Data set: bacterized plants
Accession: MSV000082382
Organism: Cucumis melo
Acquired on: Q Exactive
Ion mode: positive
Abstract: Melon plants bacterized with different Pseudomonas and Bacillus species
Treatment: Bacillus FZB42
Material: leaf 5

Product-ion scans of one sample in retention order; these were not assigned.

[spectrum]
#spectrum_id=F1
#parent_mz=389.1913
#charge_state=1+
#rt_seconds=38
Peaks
121.0284 0.643
165.0550 0.188
182.0813 1.000

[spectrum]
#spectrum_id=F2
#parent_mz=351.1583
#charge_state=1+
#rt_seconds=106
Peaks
145.0284 0.194
158.0928 0.054
164.0710 0.087
175.1189 0.248
177.0548 1.000
182.0811 0.071
241.0972 0.042
272.1157 0.045
273.1233 0.068
289.1186 0.048
301.1182 0.066
319.1287 0.055
333.1445 0.459

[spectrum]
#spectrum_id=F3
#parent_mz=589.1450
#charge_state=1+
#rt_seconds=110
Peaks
98.9755 0.092
128.9857 0.056
143.0015 0.054
161.0119 0.063
161.0599 0.096
170.9963 0.127
189.0074 0.134
193.0859 0.058
201.0067 0.126
219.0181 1.000
237.0079 0.058
237.0284 0.994
273.0284 0.063
275.0445 0.034
285.0277 0.176
303.0386 0.314
315.0378 0.074
333.0492 0.303
351.0602 0.639
379.0563 0.190
543.1395 0.035
589.1439 0.206

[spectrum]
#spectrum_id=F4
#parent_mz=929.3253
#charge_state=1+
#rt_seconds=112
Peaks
110.9418 0.052
317.0847 0.106
321.7877 0.061
425.1412 1.000
527.1762 0.600
773.2056 0.067
795.8748 0.066

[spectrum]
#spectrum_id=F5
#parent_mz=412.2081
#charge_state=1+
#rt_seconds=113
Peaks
229.0974 0.151
243.1135 0.098
245.0921 0.197
257.0920 0.064
259.1085 0.033
271.1076 0.856
271.1371 0.035
281.0917 0.238
287.1022 0.561
289.1185 0.089
299.1024 0.409
305.1126 0.238
317.1133 0.348
335.1239 1.000
349.1402 0.070
412.2085 0.117

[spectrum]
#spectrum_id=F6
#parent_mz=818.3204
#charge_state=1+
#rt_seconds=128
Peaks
152.9450 0.034
166.0866 0.072
172.0398 0.083
204.0657 1.000
267.1002 0.045
309.1014 0.035
325.1185 0.060
337.9853 0.032
357.1445 0.228
363.0382 0.043
420.1738 0.111
462.1852 0.061
624.2415 0.054

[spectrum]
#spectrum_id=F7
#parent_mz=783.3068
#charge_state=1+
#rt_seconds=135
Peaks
327.1313 0.322
371.1216 0.731
397.1394 0.090
403.1481 1.000
403.1943 0.063

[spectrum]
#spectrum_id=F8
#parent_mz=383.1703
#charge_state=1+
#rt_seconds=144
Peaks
81.0703 0.142
85.0286 0.133
95.0494 0.469
97.0286 0.036
99.0444 0.041
105.0700 0.043
109.0649 0.082
161.0960 0.051
175.1116 0.052
203.1067 0.627
221.1175 1.000
321.1214 0.232
339.1332 0.051
365.1542 0.055
383.1665 0.589

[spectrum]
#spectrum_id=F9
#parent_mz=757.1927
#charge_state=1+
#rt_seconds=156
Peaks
119.0495 0.078
147.0442 1.000
163.0392 0.622
184.0732 0.115
220.0974 0.045
283.0600 0.198
299.0540 0.336
307.0808 0.043
313.0706 0.381
329.0655 0.502
337.0723 0.155
353.0653 0.235
367.0818 0.088
379.0815 0.041
383.0770 0.102
395.0765 0.121
397.0900 0.043
413.0876 0.084
415.1037 0.093
431.0977 0.097
433.1148 0.092
449.1094 0.139

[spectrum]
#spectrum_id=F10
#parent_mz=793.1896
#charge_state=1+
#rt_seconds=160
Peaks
80.9681 0.032
104.0284 0.036
121.8580 0.035
172.0981 0.036
177.0551 0.082
219.0366 0.036
234.0742 0.044
254.1951 0.038
305.0412 0.088
365.0646 0.058
369.4532 0.040
385.8980 0.048
419.0723 0.060
437.0851 0.396
455.0953 0.135
560.1163 0.042
626.5914 0.044
673.1573 0.058
743.3616 0.039
793.1927 1.000

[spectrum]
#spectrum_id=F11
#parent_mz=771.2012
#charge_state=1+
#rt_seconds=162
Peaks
136.0758 0.047
145.0284 0.242
147.0440 0.165
177.0547 1.000
182.0816 0.120
194.0811 0.145
212.0917 0.133
283.0597 0.185
311.1019 0.058
313.0707 0.384
319.1290 0.055
321.0971 0.065
337.0710 0.154
339.1014 0.081
343.0821 0.071
367.0823 0.111
371.1221 0.094
373.1397 0.088
379.0817 0.058
397.0918 0.090
415.1019 0.081
433.1149 0.080

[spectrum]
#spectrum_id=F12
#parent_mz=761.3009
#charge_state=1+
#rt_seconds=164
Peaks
148.0369 0.075
179.0554 1.000
180.0632 0.149
248.0894 0.746
379.1272 0.061
380.1342 0.139
405.1640 0.115
761.3008 0.187

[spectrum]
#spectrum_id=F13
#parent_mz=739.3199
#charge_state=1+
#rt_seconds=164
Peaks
172.0393 0.042
182.0814 0.053
204.0658 0.281
226.1077 1.000
333.1446 0.150
357.1458 0.032

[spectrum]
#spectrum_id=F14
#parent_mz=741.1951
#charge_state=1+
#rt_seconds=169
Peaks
103.0543 0.161
131.0493 1.000
147.0443 0.283
204.0660 0.056
275.0910 0.060
283.0592 0.104
287.0550 0.062
299.0548 0.532
313.0709 0.175
325.0712 0.070
329.0657 0.908
337.0720 0.087
339.0882 0.067
353.0659 0.322
365.0654 0.050
367.0832 0.064
377.0659 0.072
383.0770 0.187
395.0771 0.145
413.0872 0.126
431.0967 0.168
449.1088 0.147

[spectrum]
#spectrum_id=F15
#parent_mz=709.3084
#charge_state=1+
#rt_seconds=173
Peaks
110.0963 0.047
138.0913 0.102
166.0863 0.157
204.0661 0.096
259.1083 0.061
301.1169 0.093
302.1212 0.061
303.1323 0.098
319.1291 0.069
320.1328 0.076
339.1344 0.092
355.1296 0.052
367.1283 0.104
399.1508 0.066
474.1609 0.066
520.2058 0.156
551.2248 0.142
552.2310 1.000
553.2320 0.132
569.2299 0.054
570.2385 0.090
659.2625 0.075

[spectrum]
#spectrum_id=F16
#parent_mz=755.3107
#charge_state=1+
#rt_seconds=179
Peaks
138.0913 0.045
166.0869 0.038
204.0652 0.089
220.0963 0.106
242.0841 0.103
315.0979 0.271
341.1133 0.045
347.1239 0.134
367.1289 0.092
368.0991 0.122
369.1086 0.457
387.1192 0.045
400.1272 0.092
401.1339 0.217
506.1938 0.036
520.2098 0.094
521.2109 0.310
534.1890 0.103
552.2330 0.052
553.2380 0.174
566.2143 1.000
598.2368 0.153

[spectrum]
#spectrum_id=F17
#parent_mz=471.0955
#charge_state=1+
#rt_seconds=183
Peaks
98.9843 1.000
174.9924 0.362
251.0003 0.194
309.0417 0.049

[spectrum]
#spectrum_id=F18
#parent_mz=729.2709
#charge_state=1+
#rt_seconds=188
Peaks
313.1139 0.084
329.0896 0.077
341.1119 0.491
355.1287 0.069
358.1140 0.061
372.1300 0.647
373.1370 1.000
374.8182 0.042
380.1357 0.380
387.1541 0.053
409.2000 0.042
482.1725 0.145
497.1996 0.042
506.6065 0.045
541.1845 0.165
572.1946 0.051
573.2090 0.229
581.2590 0.204
625.2446 0.077
685.2663 0.095
729.2604 0.376

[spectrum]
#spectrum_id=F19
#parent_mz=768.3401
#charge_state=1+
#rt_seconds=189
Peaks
172.0396 0.124
204.0657 1.000
230.1056 0.061
244.1203 0.031
272.1150 0.080
300.1103 0.199
318.1218 0.288
325.1187 0.096
357.1456 0.188

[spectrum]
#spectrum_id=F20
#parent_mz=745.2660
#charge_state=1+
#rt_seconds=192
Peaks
211.0953 0.035
321.1212 0.048
327.1314 0.103
340.1035 0.175
341.1117 0.184
353.8825 0.036
371.1206 0.186
372.1296 1.000
379.1261 0.343
380.1331 0.333
511.3081 0.034
556.1343 0.036
588.1638 0.035

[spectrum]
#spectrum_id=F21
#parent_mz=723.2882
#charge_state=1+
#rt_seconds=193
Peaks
166.0864 0.030
172.0394 0.148
204.0657 1.000
230.1052 0.065
244.1209 0.049
258.0999 0.067
259.1078 0.046
271.1078 0.051
272.1155 0.100
300.1104 0.188
301.1185 0.075
318.1210 0.284
319.1295 0.067
325.1181 0.112
343.1292 0.031
357.1450 0.089

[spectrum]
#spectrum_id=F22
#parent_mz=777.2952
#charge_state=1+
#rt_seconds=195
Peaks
283.0446 0.068
288.0830 0.188
298.0685 0.203
302.0994 0.317
314.0632 0.158
329.0875 0.452
341.1117 0.199
393.0710 0.098
409.1003 0.048
423.1145 0.042
425.0959 1.000
439.1090 0.048
440.1200 0.275
441.1267 0.180
459.1726 0.196
574.1823 0.210
596.1870 0.278
606.2051 0.743
620.2219 0.049
621.2311 0.321
745.2678 0.039
777.2907 0.533

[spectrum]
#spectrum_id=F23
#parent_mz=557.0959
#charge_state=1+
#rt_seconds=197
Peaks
98.9843 1.000
109.0647 0.039
174.9923 0.430
251.0004 0.293
309.0420 0.121

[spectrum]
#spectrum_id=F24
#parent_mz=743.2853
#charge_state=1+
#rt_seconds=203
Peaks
81.0700 0.030
99.0806 0.030
127.0393 0.045
173.0967 0.042
195.0654 0.033
223.0965 0.053
237.1129 0.035
263.1259 0.030
327.1316 0.255
340.1023 0.038
355.1277 0.198
361.2376 0.098
371.1217 0.119
372.1299 0.209
375.2542 0.035
380.1345 0.101
386.1455 0.851
387.1531 1.000
459.3084 0.292
477.3221 0.214
495.3318 0.046
565.5312 0.032

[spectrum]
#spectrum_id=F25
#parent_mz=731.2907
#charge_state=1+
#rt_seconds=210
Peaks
179.0555 0.188
234.0742 0.141
317.0901 0.183
330.0982 0.036
345.1213 0.036
361.0799 1.000
362.0903 0.031
393.1068 0.096
421.1364 0.032
518.1519 0.068
543.1967 0.032
623.2448 0.065
667.2391 0.122
699.2652 0.237
731.2891 0.560

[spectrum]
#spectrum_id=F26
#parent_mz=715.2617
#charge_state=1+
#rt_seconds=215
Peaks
179.0556 0.185
180.0635 0.058
327.0950 0.137
339.1349 0.076
351.1322 0.085
357.1056 0.104
358.1143 0.358
360.0721 0.061
361.0786 0.121
363.1318 0.445
364.1397 0.293
389.1096 0.100
454.2093 0.090
467.1818 0.066
468.1893 0.101
482.2043 0.177
498.1994 0.215
500.2158 0.621
526.1955 1.000
548.1646 0.314
558.2216 0.348
683.2733 0.208

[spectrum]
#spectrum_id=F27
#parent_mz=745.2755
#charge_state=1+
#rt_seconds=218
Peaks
314.0640 0.061
329.0899 0.398
391.0918 0.122
422.1091 0.120
423.1158 0.065
466.1751 0.332
480.1901 0.063
481.1974 0.112
510.1636 0.140
525.1874 0.429
542.1874 0.241
542.2553 0.077
556.2055 0.146
557.2142 0.478
574.1822 0.144
578.1763 0.156
597.3041 0.383
641.2907 0.249
685.3572 1.000
701.3152 0.340
713.2802 0.269
745.2859 0.631

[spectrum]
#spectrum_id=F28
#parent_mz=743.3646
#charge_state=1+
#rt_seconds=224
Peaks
113.0961 0.041
351.1420 0.230
683.3411 1.000
743.3668 0.571

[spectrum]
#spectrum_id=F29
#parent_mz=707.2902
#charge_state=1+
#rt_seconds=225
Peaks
150.0915 0.046
172.0395 0.197
204.0658 1.000
229.0974 0.054
230.1050 0.144
242.1050 0.057
244.1211 0.114
258.1004 0.144
259.1074 0.085
271.1075 0.121
272.1154 0.220
284.1157 0.071
300.1103 0.406
301.1187 0.165
302.1266 0.091
309.1241 0.071
318.1210 0.586
319.1293 0.068
341.1494 0.073

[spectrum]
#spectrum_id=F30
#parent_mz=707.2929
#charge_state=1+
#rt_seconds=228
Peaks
108.0811 0.037
172.0392 0.151
204.0658 1.000
229.0977 0.064
230.1049 0.262
243.1131 0.050
244.1211 0.127
258.1000 0.225
259.1081 0.101
271.1077 0.151
272.1154 0.318
300.1101 0.555
301.1178 0.178
304.1059 0.096
309.1236 0.080
318.1211 0.829
319.1298 0.154
341.1501 0.057
350.1473 0.057
369.1078 0.043

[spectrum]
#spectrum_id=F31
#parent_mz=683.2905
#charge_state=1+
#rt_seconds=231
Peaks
120.0150 0.035
184.1884 0.032
185.1152 0.043
213.1104 0.211
329.1580 0.048
415.8702 0.039
465.2090 0.195
479.2273 0.149
480.2315 0.356
499.3226 0.052
535.2880 0.440
579.2796 0.351
614.3716 0.040
639.2988 0.663
665.3897 0.054
683.2891 1.000

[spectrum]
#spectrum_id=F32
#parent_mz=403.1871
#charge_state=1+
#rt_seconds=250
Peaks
120.0811 0.038
148.0758 0.085
172.0395 0.226
204.0659 1.000
251.1193 0.035
279.1137 0.038
311.1384 0.185
339.1342 0.513

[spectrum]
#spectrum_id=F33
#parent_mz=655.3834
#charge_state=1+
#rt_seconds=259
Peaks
87.0145 0.022
164.9637 0.023
187.9506 0.025
329.1480 0.025
337.1638 0.129
341.2070 0.037
352.8575 0.022
409.8176 0.030
625.3663 0.180
655.3833 1.000

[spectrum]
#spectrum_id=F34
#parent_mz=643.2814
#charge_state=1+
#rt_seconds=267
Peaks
84.9600 0.032
195.0332 0.133
197.0484 0.061
213.0437 0.362
215.0595 0.156
231.0535 0.039
239.0599 0.035
241.0749 0.161
265.0755 0.049
283.0856 0.100
389.1638 0.049
399.1862 0.043
431.1739 0.124
519.2316 0.054
537.2536 0.044
568.3758 0.032
583.2579 0.423
597.2739 1.000
601.2658 0.199
615.2850 0.381

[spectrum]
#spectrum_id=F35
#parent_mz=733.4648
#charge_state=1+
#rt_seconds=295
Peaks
133.8548 0.042
151.0732 0.042
184.0739 0.153
232.9082 0.042
247.1297 0.062
271.0204 0.041
301.1766 0.208
309.1466 0.038
371.2180 0.042
397.2368 0.407
409.2365 0.141
433.3050 0.042
521.3207 0.042
536.0950 0.042
733.4655 1.000

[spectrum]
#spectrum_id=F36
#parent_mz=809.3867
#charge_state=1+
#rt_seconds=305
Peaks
184.0737 0.078
465.2102 0.274
533.6481 0.043
549.2679 0.187
773.4061 0.266
809.3848 1.000

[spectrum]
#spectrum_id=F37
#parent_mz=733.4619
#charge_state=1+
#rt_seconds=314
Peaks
86.0967 0.044
125.0003 0.032
137.0589 0.033
161.1321 0.021
177.0893 0.040
184.0735 0.600
185.0769 0.093
204.1128 0.089
234.8934 0.022
277.1812 0.023
293.1521 0.024
301.1771 0.147
371.2227 0.021
373.7365 0.023
409.2364 0.024
491.3136 0.096
507.3051 0.030
521.3242 0.141
537.3194 0.097
576.5106 0.039
703.4509 0.037
733.4673 1.000

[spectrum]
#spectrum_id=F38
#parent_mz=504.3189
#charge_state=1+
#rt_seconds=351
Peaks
221.1547 0.057
263.0468 0.215
287.2003 0.044
319.1095 0.373
375.1726 1.000
431.2345 0.454
487.2968 0.263

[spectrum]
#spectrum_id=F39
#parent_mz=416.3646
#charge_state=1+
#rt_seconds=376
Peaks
95.0856 0.034
150.0677 0.180
151.0756 1.000
152.0796 0.127
164.0831 0.033
177.0914 0.096
178.0946 0.036
191.1068 0.237
192.1101 0.045
205.1224 0.041
206.1268 0.032
416.3647 0.527

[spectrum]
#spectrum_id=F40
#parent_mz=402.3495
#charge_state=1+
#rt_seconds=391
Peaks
83.0855 0.020
121.0650 0.021
136.0519 0.172
137.0598 0.430
138.0677 0.255
149.0598 0.019
150.0676 0.112
163.0757 0.083
177.0911 0.613
191.1067 0.044
192.1131 0.025
402.3495 1.000

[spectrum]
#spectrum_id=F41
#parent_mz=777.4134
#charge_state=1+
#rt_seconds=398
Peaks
112.9997 0.048
205.1592 0.048
329.2466 0.053
331.2634 0.187
354.3000 0.047
372.1772 0.052
387.2910 0.053
585.8505 0.043
621.9109 0.058
665.4369 1.000

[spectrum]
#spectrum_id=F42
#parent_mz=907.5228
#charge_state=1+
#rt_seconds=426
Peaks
441.1925 0.041
495.1700 0.089
496.1706 0.096
541.2080 0.085
553.2094 0.036
569.1123 0.036
569.2036 1.000
597.1992 0.201
628.2188 0.199
629.2234 0.421

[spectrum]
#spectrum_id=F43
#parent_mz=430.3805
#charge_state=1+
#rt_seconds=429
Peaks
164.0834 0.425
165.0912 0.964
205.1227 0.102
430.3809 1.000

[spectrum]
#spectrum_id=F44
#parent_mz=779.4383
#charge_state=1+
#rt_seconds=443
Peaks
134.9818 0.042
331.2635 0.128
349.1995 0.086
387.2895 0.039
667.4527 1.000
685.4658 0.043
779.4439 0.282

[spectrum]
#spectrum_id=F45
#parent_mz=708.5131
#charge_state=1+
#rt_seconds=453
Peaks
327.0784 0.125
383.1408 0.278
439.2036 0.539
495.2661 1.000
551.3291 0.540
596.4749 0.038
607.3918 0.640
663.4540 0.406
